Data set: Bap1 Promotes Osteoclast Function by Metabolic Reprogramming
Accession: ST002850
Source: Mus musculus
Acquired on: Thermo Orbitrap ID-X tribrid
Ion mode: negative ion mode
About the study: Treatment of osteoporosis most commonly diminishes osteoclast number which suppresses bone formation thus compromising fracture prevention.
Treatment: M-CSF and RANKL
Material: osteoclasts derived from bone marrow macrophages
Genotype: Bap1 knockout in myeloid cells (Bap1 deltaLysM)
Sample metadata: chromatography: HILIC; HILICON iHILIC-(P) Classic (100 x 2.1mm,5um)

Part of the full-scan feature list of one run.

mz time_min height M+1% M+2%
305.045 4.90 4.3e5 7 -
94.981 4.90 3.8e5 - -
357.087 4.90 2.1e5 10 -
245.114 4.90 1.2e5 10 -
134.895 4.90 5.7e4 - -
74.025 4.90 4.7e4 - -
179.056 4.90 4.5e4 - -
321.049 4.92 1.3e5 7 -
89.024 4.92 7.3e4 - -
87.008 4.95 5.6e4 - -
591.191 4.98 4.8e4 - -
76.970 4.98 4.7e4 - -
308.099 5.01 2.4e7 12 1
617.204 5.01 5.4e6 21 4
94.981 5.01 6.6e5 - -
255.233 5.01 4.0e5 17 -
926.310 5.01 3.3e5 32 9
280.104 5.01 2.3e5 11 -
344.075 5.01 2.1e5 14 35
283.264 5.01 1.6e5 19 -
68.579 5.01 1.4e5 - -
91.022 5.01 1.1e5 - -
309.097 5.01 1.1e5 - -
170.046 5.01 9.4e4 - -
68.579 5.01 8.5e4 - -
178.051 5.01 7.3e4 7 -
155.002 5.01 6.1e4 - -
330.080 5.01 6.0e4 - -
173.497 5.01 5.8e4 - -
77.025 5.01 4.8e4 - -
330.061 5.01 4.8e4 16 -
293.176 5.01 4.7e4 20 -
639.186 5.01 4.7e4 19 -
98.061 5.01 4.4e4 - -
93.009 5.01 4.4e4 - -
290.088 5.04 5.8e5 11 -
112.986 5.04 1.6e5 3 -
89.024 5.04 7.2e4 - -
123.902 5.04 4.6e4 - -
96.970 5.06 8.9e4 - -
222.098 5.06 4.4e4 - -
180.067 5.12 7.1e5 19 1
112.985 5.12 1.2e5 - -
166.054 5.12 6.5e4 - -
420.092 5.15 2.3e5 - -
131.035 5.15 4.3e4 - -
190.951 5.18 7.2e4 - -
78.959 5.21 2.0e6 - -
110.985 5.24 5.8e6 1 1
78.959 5.24 2.1e6 - -
222.978 5.24 1.8e6 2 1
190.952 5.24 3.2e5 - -
470.911 5.24 5.0e4 9 -
110.987 5.26 7.5e4 - -
110.985 5.29 5.0e6 1 1
78.959 5.29 1.9e6 - -
334.970 5.32 1.3e5 2 -
195.051 5.32 8.5e4 5 -
376.927 5.32 7.8e4 6 4
78.959 5.35 1.8e6 - -
282.945 5.35 1.5e5 - -
288.120 5.35 7.6e4 8 -
89.024 5.38 6.3e4 3 -
128.035 5.38 5.6e4 - -
291.049 5.38 4.6e4 - -
103.004 5.41 6.5e4 - -
101.024 5.41 5.0e4 - -
236.000 5.41 4.5e4 - -
124.007 5.47 9.0e6 - -
129.019 5.47 9.2e4 5 -
79.957 5.50 1.0e5 - -
249.022 5.53 1.4e6 3 6
499.052 5.53 7.4e5 4 8
624.068 5.53 1.9e5 13 27
749.085 5.53 7.7e4 - -
749.073 5.53 7.7e4 21 28
106.981 5.53 6.4e4 - -
124.007 5.55 1.4e7 0 5
125.011 5.55 3.1e5 - -
125.007 5.55 9.5e4 3 14
81.953 5.55 4.7e4 - -
118.051 5.58 2.0e5 4 -
124.011 5.58 4.8e4 - -
125.004 5.58 4.7e4 7 28
79.957 5.61 1.2e5 - -
124.007 5.64 8.6e6 0 8
721.093 5.64 4.6e4 - -
124.007 5.67 6.7e6 - -
89.025 5.67 6.1e4 - -
721.103 5.67 4.9e4 - -
471.071 5.70 1.7e6 9 2
818.136 5.70 1.6e5 - -
596.086 5.70 1.5e5 12 -
283.264 5.70 1.1e5 19 -
91.022 5.70 9.5e4 7 -
304.071 5.70 5.0e4 - -
346.055 5.72 1.2e7 11 1
693.119 5.72 5.6e5 20 5
255.233 5.72 3.0e5 15 2
347.053 5.72 2.0e5 - -
179.056 5.72 1.9e5 6 -
526.120 5.72 1.8e5 - -
112.986 5.72 8.9e4 - -
89.024 5.72 8.8e4 - -
368.038 5.72 4.6e4 - -
147.030 5.75 5.7e4 - -
91.022 5.78 1.0e5 6 -
671.159 5.78 5.9e4 32 -
166.054 5.78 4.8e4 - -
324.094 5.81 8.4e5 9 1
116.928 5.81 6.3e4 - -
493.109 5.81 4.6e4 17 -
194.906 5.81 4.4e4 - -
88.040 5.84 4.0e5 11 -
653.142 5.84 5.1e4 - -
146.046 5.86 6.4e6 6 -
306.077 5.86 2.6e6 9 3
130.062 5.89 1.6e6 5 -
128.035 5.89 3.9e5 5 1
102.056 5.89 2.5e5 4 -
152.535 5.89 1.2e5 - -
146.049 5.89 8.7e4 - -
146.046 5.92 5.8e6 5 1
130.062 5.92 1.8e6 4 -
88.040 5.92 1.6e6 3 -
94.981 5.92 4.7e5 - -
171.006 5.95 4.4e5 2 1
318.096 5.95 4.2e5 6 1
403.149 5.95 3.4e5 7 2
387.165 5.95 3.0e5 11 -
256.096 5.95 2.5e5 7 -
154.062 5.95 1.8e5 6 -
124.008 5.95 1.7e5 - -
197.022 5.95 1.6e5 4 -
242.080 5.95 6.5e4 7 -
108.013 5.98 2.3e5 1 -
147.049 6.01 1.0e5 - -
96.970 6.04 7.0e4 - -
145.062 6.10 7.2e5 8 1
174.041 6.10 6.1e5 5 1
132.030 6.12 2.8e6 0 1
117.019 6.12 1.8e5 - -
131.046 6.12 1.5e5 3 -
133.033 6.12 1.2e5 17 -
663.099 6.12 4.4e4 19 6
127.051 6.15 7.9e4 5 -
132.030 6.18 1.9e6 0 1
662.101 6.18 4.8e5 12 2
112.040 6.18 3.0e5 4 -
190.018 6.18 1.8e5 6 4
341.109 6.21 2.7e5 7 1
112.040 6.24 2.9e5 5 -
154.027 6.24 7.3e4 - -
124.007 6.24 6.0e4 - -
244.059 6.27 4.3e4 - -
171.006 6.30 2.2e5 3 -
94.981 6.33 4.0e5 - -
96.970 6.33 1.5e5 - -
163.025 6.33 7.5e4 - -
182.059 6.33 5.2e4 4 -
244.059 6.36 1.9e5 5 -
74.025 6.36 1.7e5 1 -
104.035 6.36 1.1e5 3 -
128.035 6.36 6.0e4 - -
323.028 6.39 1.7e6 9 1
147.030 6.39 2.0e5 4 1
145.014 6.39 5.9e4 7 -
214.047 6.39 5.9e4 - -
94.981 6.42 4.0e5 - -
255.233 6.42 2.0e5 - -
91.022 6.42 1.0e5 - -
214.049 6.51 1.4e6 5 1
258.039 6.54 7.9e4 - -
96.970 6.66 8.4e6 0 1
194.946 6.66 4.3e6 0 1
176.936 6.66 1.1e6 0 1
390.899 6.66 9.2e4 - -
292.924 6.69 2.5e6 0 1
78.959 6.69 1.4e6 - -
158.925 6.69 3.7e5 - -
390.901 6.69 2.6e5 - -
194.944 6.69 1.4e5 - -
96.970 6.72 7.7e6 0 1
606.076 6.78 2.0e5 16 3
96.970 6.81 4.0e6 - -
78.959 6.81 7.0e5 - -
179.056 6.84 1.6e5 5 1
96.970 6.90 2.0e6 - -
133.014 6.90 9.0e5 4 1
237.989 6.90 1.3e5 2 -
140.012 6.93 7.3e5 2 1
613.140 6.93 5.2e5 11 3
115.004 6.93 5.2e4 - -
333.059 6.93 4.9e4 7 -
140.012 6.96 5.7e5 2 1
322.044 7.02 4.3e5 8 1
94.981 7.05 2.7e5 - -
426.022 7.08 9.9e5 8 1
91.022 7.11 1.0e5 - -
96.970 7.15 4.4e5 - -
94.981 7.15 2.8e5 - -
94.981 7.24 2.8e5 1 3
445.053 7.24 1.5e5 7 -
112.985 7.24 5.2e4 - -
96.970 7.27 3.0e5 - -
128.035 7.30 4.6e4 - -
124.007 7.30 4.5e4 - -
94.981 7.37 2.5e5 - -
565.047 7.40 7.5e5 11 2
134.047 7.40 8.0e4 4 -
255.233 7.43 1.9e5 - -
274.141 7.46 7.7e4 9 -
362.050 7.49 1.0e6 10 1
96.960 7.59 1.0e5 - -
173.009 7.62 1.9e5 6 1
88.988 7.65 1.6e5 4 -
259.023 7.65 6.1e4 4 -
425.081 7.65 5.1e4 9 6
402.995 7.68 2.2e5 5 1
96.960 7.68 1.1e5 - -
88.988 7.72 6.4e5 1 1
313.004 7.72 5.7e4 - -
165.040 7.72 4.4e4 4 -
88.988 7.78 6.7e5 - -
255.233 7.78 1.6e5 - -
96.960 7.84 3.5e5 - -
505.989 7.87 6.4e4 7 -
96.969 7.87 5.8e4 - -
96.960 7.91 1.7e6 0 5
96.960 7.94 1.7e6 0 5
194.927 7.94 3.6e5 - -
742.070 8.00 6.1e4 22 -
67.906 8.10 4.5e4 - -
611.144 8.12 3.8e6 22 5
305.069 8.12 1.3e6 21 -
94.981 8.12 2.7e5 - -
174.957 8.12 1.3e5 - -
91.022 8.12 1.3e5 - -
306.067 8.12 9.2e4 23 -
67.906 8.12 8.7e4 - -
283.264 8.12 8.6e4 15 2
156.946 8.12 7.9e4 - -
633.127 8.12 5.8e4 22 8
247.057 8.12 5.3e4 8 -
128.035 8.12 4.5e4 - -
255.233 8.15 2.7e5 15 1
67.905 8.15 7.6e4 - -
96.970 8.15 7.3e4 - -
91.022 8.18 1.2e5 - -
174.957 8.24 4.8e5 - -
156.946 8.24 3.3e5 - -
94.981 8.24 2.4e5 - -
191.020 8.27 8.3e5 17 3
192.023 8.27 4.8e4 - -
156.946 8.34 3.7e5 - -
111.009 8.37 1.0e5 4 -
174.957 8.43 6.4e5 - -
94.981 8.46 2.0e5 - -
91.022 8.46 1.0e5 - -
156.946 8.49 4.5e5 - -
112.986 8.49 4.5e4 - -
174.957 8.59 6.9e5 1 -
156.946 8.62 4.7e5 - -
94.981 8.68 2.2e5 - -
255.233 8.84 1.7e5 - -
350.921 8.84 4.8e4 - -
579.027 8.97 2.0e5 10 2
156.946 9.07 4.3e5 - -
156.946 9.23 4.1e5 1 -
112.937 9.23 5.8e4 - -
174.957 9.26 5.8e5 - -
94.981 9.29 2.2e5 - -
234.924 9.29 5.0e4 - -
112.986 9.29 4.6e4 3 -
94.981 9.55 1.9e5 - -
196.939 9.58 4.3e4 - -
94.981 9.61 2.1e5 - -
255.233 9.77 1.7e5 - -
156.946 9.96 3.2e5 - -
94.981 9.96 2.1e5 - -
196.939 10.16 4.3e4 - -
238.892 10.32 6.1e5 - -
118.942 10.32 9.0e4 2 -
174.957 10.41 4.5e5 - -
156.946 10.41 3.1e5 - -
156.946 10.54 3.2e5 - -
173.104 10.70 1.9e5 6 -
131.083 10.70 7.3e4 5 -
94.981 10.73 1.9e5 - -
94.981 10.86 2.0e5 - -
94.981 10.96 2.0e5 - -
156.946 11.05 2.7e5 - -
112.986 11.24 4.6e4 - -
91.022 11.28 1.4e5 - -
196.939 11.28 4.7e4 - -
112.986 11.37 4.3e4 - -
100.986 11.50 7.0e4 - -
196.939 11.50 5.8e4 - -
144.975 11.50 4.6e4 - -
91.022 11.56 1.3e5 - -
188.939 11.63 1.9e5 - -
228.931 11.63 1.8e5 - -
162.960 11.63 1.4e5 - -
196.939 11.63 8.8e4 - -
204.970 11.63 8.8e4 - -
100.986 11.66 7.9e5 - -
181.009 11.69 8.8e4 9 -
190.955 11.72 8.5e4 - -
144.975 11.75 1.7e6 2 1
184.968 11.75 3.1e5 2 -
202.953 11.75 1.2e5 - -
482.873 11.75 1.0e5 11 -
150.962 11.75 8.9e4 - -
96.988 11.75 7.4e4 - -
277.925 11.75 7.4e4 - -
293.920 11.75 4.8e4 - -
228.932 11.77 2.3e6 2 1
166.957 11.77 2.0e6 2 1
188.939 11.77 2.0e6 2 1
334.896 11.77 1.6e6 2 1
400.868 11.77 1.5e6 3 1
294.904 11.77 1.4e6 2 1
204.971 11.77 9.5e5 2 1
268.925 11.77 8.9e5 2 1
122.968 11.77 8.3e5 1 -
270.943 11.77 7.7e5 4 1
164.978 11.77 7.2e5 3 1
310.935 11.77 6.0e5 - -
347.885 11.77 5.5e5 4 -
367.882 11.77 4.5e5 4 -
376.906 11.77 4.0e5 4 1
440.860 11.77 3.6e5 4 1
506.833 11.77 2.3e5 5 -
416.899 11.77 2.2e5 5 -
612.799 11.77 2.2e5 8 5
272.922 11.77 1.9e5 4 -
612.791 11.77 1.6e5 7 6
244.963 11.77 1.5e5 4 -
171.960 11.77 9.3e4 - -
546.828 11.77 8.9e4 9 -
286.974 11.77 8.3e4 - -
546.821 11.77 8.3e4 - -
408.883 11.77 8.0e4 - -
355.901 11.77 7.3e4 24 -
138.999 11.77 6.7e4 - -
352.945 11.77 6.5e4 7 -
296.919 11.77 6.3e4 - -
187.955 11.77 6.1e4 - -
388.887 11.77 5.8e4 - -
147.963 11.77 5.7e4 - -
522.866 11.77 5.5e4 - -
362.891 11.77 4.3e4 - -
162.960 11.80 1.4e6 1 1
142.996 11.80 3.5e5 3 1
141.017 11.80 2.1e5 4 -
94.981 11.80 1.5e5 - -
190.955 11.80 1.1e5 - -
482.869 11.80 1.1e5 10 -
256.927 11.80 8.7e4 - -
160.949 11.80 6.1e4 - -
127.001 11.80 5.2e4 - -
314.900 11.80 5.1e4 - -
824.730 11.80 5.0e4 - -
128.980 11.80 4.8e4 - -
718.764 11.80 4.7e4 - -
392.938 11.80 4.4e4 12 -
100.986 11.83 1.9e6 1 -
184.968 11.83 3.4e5 2 2
181.009 11.83 1.2e5 - -
84.991 11.83 8.1e4 - -
99.006 11.86 4.2e5 2 -
244.906 11.86 4.2e5 - -
182.931 11.86 2.6e5 - -
182.989 11.86 1.8e5 4 -
246.981 11.86 9.4e4 - -
375.868 11.86 8.6e4 10 -
140.978 11.86 6.5e4 - -
628.773 11.86 6.0e4 - -
125.981 11.86 5.3e4 - -
237.932 11.86 4.8e4 - -
253.927 11.86 4.4e4 - -
213.971 11.86 4.4e4 - -
204.913 11.89 5.6e5 - -
178.934 11.89 1.4e5 - -
180.952 11.89 1.4e5 - -
355.872 11.89 1.2e5 11 -
522.809 11.89 7.5e4 12 7
522.803 11.89 5.6e4 17 9
628.764 11.89 4.8e4 15 -
326.909 11.91 1.6e5 4 7
408.856 11.91 1.1e5 - -
84.991 11.91 7.3e4 - -
456.836 11.91 7.2e4 10 8
432.874 11.91 6.1e4 8 -
100.986 11.94 1.6e6 - -
244.906 11.94 6.7e5 2 5
310.878 11.94 5.4e5 2 5
350.870 11.94 4.2e5 - -
416.842 11.94 3.3e5 4 4
286.916 11.94 2.1e5 4 6
